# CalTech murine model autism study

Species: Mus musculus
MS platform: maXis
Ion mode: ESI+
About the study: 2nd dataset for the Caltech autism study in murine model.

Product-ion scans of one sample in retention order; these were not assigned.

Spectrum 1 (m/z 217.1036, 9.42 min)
<pre>
[217.104,1.000]
[213.123,0.038]
[205.931,0.029]
[205.112,0.073]
[204.824,0.021]
[198.191,0.028]
[196.107,0.113]
[193.972,0.036]
[190.977,0.035]
[180.088,0.040]
[176.948,0.033]
[175.974,0.043]
[171.080,0.024]
[170.003,0.036]
[157.013,0.043]
[149.008,0.035]
[145.982,0.031]
[143.050,0.040]
[134.975,0.031]
[133.972,0.036]
[133.956,0.036]
[132.958,0.047]
[130.999,0.033]
[109.063,0.047]
[98.980,0.085]
[95.083,0.045]
</pre>

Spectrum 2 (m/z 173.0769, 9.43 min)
<pre>
[173.078,1.000]
[163.970,0.105]
[159.973,0.095]
[155.978,0.102]
[153.956,0.083]
[149.942,0.071]
[129.100,0.077]
[113.018,0.049]
</pre>

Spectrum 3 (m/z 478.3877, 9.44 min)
<pre>
[478.388,1.000]
[476.393,0.088]
[475.784,0.086]
[475.289,0.049]
[465.390,0.055]
[443.737,0.054]
[426.906,0.042]
[425.766,0.054]
[416.207,0.039]
[406.271,0.059]
[395.213,0.041]
[393.209,0.049]
[387.759,0.054]
[380.014,0.049]
[363.035,0.051]
[345.323,0.039]
[338.788,0.039]
[325.077,0.052]
[323.663,0.051]
[321.218,0.064]
[310.315,0.039]
[309.149,0.039]
[247.239,0.041]
[240.103,0.041]
[184.072,0.082]
[170.883,0.039]
[162.941,0.044]
[150.100,0.054]
[144.077,0.049]
[139.038,0.047]
[136.061,0.041]
[124.996,0.049]
[123.131,0.054]
[95.088,0.041]
[87.041,0.049]
[85.027,0.075]
</pre>

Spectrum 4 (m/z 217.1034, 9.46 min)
<pre>
[217.103,1.000]
[206.972,0.097]
[175.031,0.072]
[169.951,0.135]
[159.006,0.118]
[151.939,0.118]
[133.958,0.110]
[133.928,0.367]
[132.957,0.105]
</pre>

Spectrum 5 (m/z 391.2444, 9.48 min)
<pre>
[391.245,0.832]
[389.258,0.103]
[380.265,0.092]
[371.774,0.127]
[371.267,0.201]
[366.084,0.068]
[362.259,0.094]
[337.244,0.053]
[315.095,0.048]
[284.177,0.059]
[283.214,0.083]
[277.794,0.046]
[258.110,0.061]
[246.034,0.066]
[236.165,0.138]
[235.113,0.070]
[232.880,0.046]
[223.131,0.050]
[205.090,0.079]
[196.165,0.053]
[195.897,0.050]
[185.076,0.160]
[184.072,1.000]
[183.998,0.050]
[179.003,0.055]
[174.893,0.046]
[171.124,0.066]
[163.903,0.046]
[162.946,0.072]
[161.092,0.048]
[155.120,0.066]
[155.008,0.057]
[133.088,0.072]
[132.009,0.057]
[129.071,0.077]
[86.096,0.092]
</pre>

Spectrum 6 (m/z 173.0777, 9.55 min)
<pre>
[173.076,1.000]
[155.969,0.086]
[154.933,0.111]
[150.941,0.086]
[150.010,0.100]
[148.996,0.142]
[143.056,0.125]
[133.930,0.145]
[131.929,0.055]
[131.058,0.076]
[130.991,0.152]
[130.057,0.104]
[128.105,0.048]
</pre>

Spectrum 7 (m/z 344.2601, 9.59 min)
<pre>
[344.263,1.000]
[342.364,0.041]
[342.305,0.029]
[342.267,0.033]
[327.231,0.053]
[301.187,0.020]
[300.260,0.020]
[299.249,0.022]
[298.260,0.121]
[293.178,0.031]
[284.072,0.038]
[282.145,0.036]
[281.229,0.041]
[264.270,0.029]
[255.173,0.018]
[242.847,0.022]
[241.273,0.023]
[240.264,0.158]
[238.258,0.023]
[237.224,0.020]
[228.900,0.022]
[216.970,0.039]
[213.057,0.033]
[197.156,0.034]
[184.077,0.103]
[173.125,0.029]
[162.903,0.041]
[132.982,0.024]
[128.968,0.029]
[113.962,0.036]
[105.071,0.031]
[95.083,0.022]
[81.068,0.018]
[76.023,0.024]
</pre>

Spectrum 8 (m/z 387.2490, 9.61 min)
<pre>
[387.248,1.000]
[385.349,0.062]
[385.290,0.052]
[385.239,0.052]
[385.176,0.165]
[384.751,0.057]
[384.449,0.057]
[371.218,0.088]
[370.270,0.068]
[368.322,0.075]
[368.264,0.298]
[368.236,0.060]
[367.333,0.060]
[351.951,0.065]
[349.719,0.078]
[348.958,0.065]
[346.034,0.068]
[341.144,0.075]
[339.000,0.050]
[335.906,0.055]
[332.209,0.050]
[331.223,0.060]
[319.935,0.073]
[307.281,0.052]
[276.920,0.057]
[255.049,0.065]
[251.904,0.055]
[241.249,0.122]
[226.893,0.050]
[224.942,0.097]
[221.115,0.060]
[198.970,0.065]
[173.022,0.047]
[168.827,0.047]
[163.146,0.055]
[125.025,0.102]
</pre>

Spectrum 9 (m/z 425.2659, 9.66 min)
<pre>
[425.268,1.000]
[423.750,0.068]
[423.271,0.063]
[423.243,0.070]
[423.050,0.059]
[422.764,0.093]
[409.249,0.079]
[390.768,0.070]
[389.242,0.063]
[385.165,0.129]
[380.263,0.082]
[375.827,0.073]
[371.715,0.059]
[369.303,0.213]
[367.185,0.063]
[343.202,0.063]
[285.279,0.084]
[271.251,0.073]
[260.040,0.057]
[259.103,0.093]
[249.254,0.068]
[237.061,0.061]
[236.105,0.063]
[205.000,0.052]
[184.071,0.259]
[183.206,0.073]
[178.979,0.059]
[176.004,0.054]
[162.140,0.086]
[159.105,0.063]
[144.101,0.052]
[125.090,0.054]
[119.020,0.079]
[112.955,0.068]
[85.028,0.996]
[84.926,0.079]
</pre>

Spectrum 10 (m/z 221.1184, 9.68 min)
<pre>
[221.120,1.000]
[205.175,0.061]
[179.891,0.050]
[177.053,0.083]
[169.097,0.087]
[167.023,0.042]
[163.035,0.064]
[159.040,0.057]
[155.087,0.113]
[149.129,0.050]
[149.014,0.071]
[138.924,0.038]
[137.058,0.059]
[135.043,0.071]
[133.038,0.087]
[131.085,0.057]
[131.001,0.226]
[129.963,0.045]
[122.099,0.064]
[121.039,0.066]
[119.083,0.045]
[117.067,0.054]
[116.065,0.028]
[112.989,0.045]
[109.099,0.064]
[95.084,0.050]
[93.068,0.066]
[83.049,0.078]
[79.051,0.066]
</pre>

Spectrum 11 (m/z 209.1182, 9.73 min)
<pre>
[209.119,1.000]
[203.180,0.033]
[203.134,0.035]
[185.047,0.026]
[181.094,0.026]
[172.102,0.236]
[168.110,0.022]
[167.014,0.035]
[165.974,0.041]
[163.098,0.046]
[153.022,0.034]
[151.036,0.023]
[149.129,0.035]
[149.099,0.037]
[149.011,0.401]
[147.115,0.044]
[139.060,0.048]
[134.103,0.025]
[133.101,0.029]
[132.048,0.042]
[130.999,0.644]
[125.982,0.033]
[123.009,0.045]
[122.020,0.045]
[121.102,0.063]
[119.087,0.059]
[117.052,0.026]
[116.057,0.044]
[112.991,0.065]
[98.975,0.033]
[84.958,0.025]
[83.088,0.057]
[83.049,0.026]
[82.979,0.042]
[77.037,0.034]
[74.973,0.023]
</pre>

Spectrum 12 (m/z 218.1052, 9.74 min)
<pre>
[209.004,0.257]
[206.116,0.667]
[203.177,0.244]
[203.034,0.269]
[201.156,0.269]
[199.148,0.257]
[198.003,0.359]
[197.122,0.385]
[195.992,0.257]
[190.165,0.436]
[189.015,0.333]
[181.964,0.333]
[181.030,0.282]
[180.008,0.410]
[176.013,0.359]
[173.130,0.282]
[168.980,0.885]
[167.019,0.552]
[166.988,0.410]
[165.042,0.372]
[165.002,0.372]
[157.067,0.257]
[154.963,0.282]
[147.044,0.295]
[141.992,0.282]
[137.131,0.257]
[133.102,0.346]
[132.992,0.333]
[131.004,1.000]
[123.115,0.308]
[122.971,0.295]
[93.067,0.385]
[83.086,0.333]
</pre>
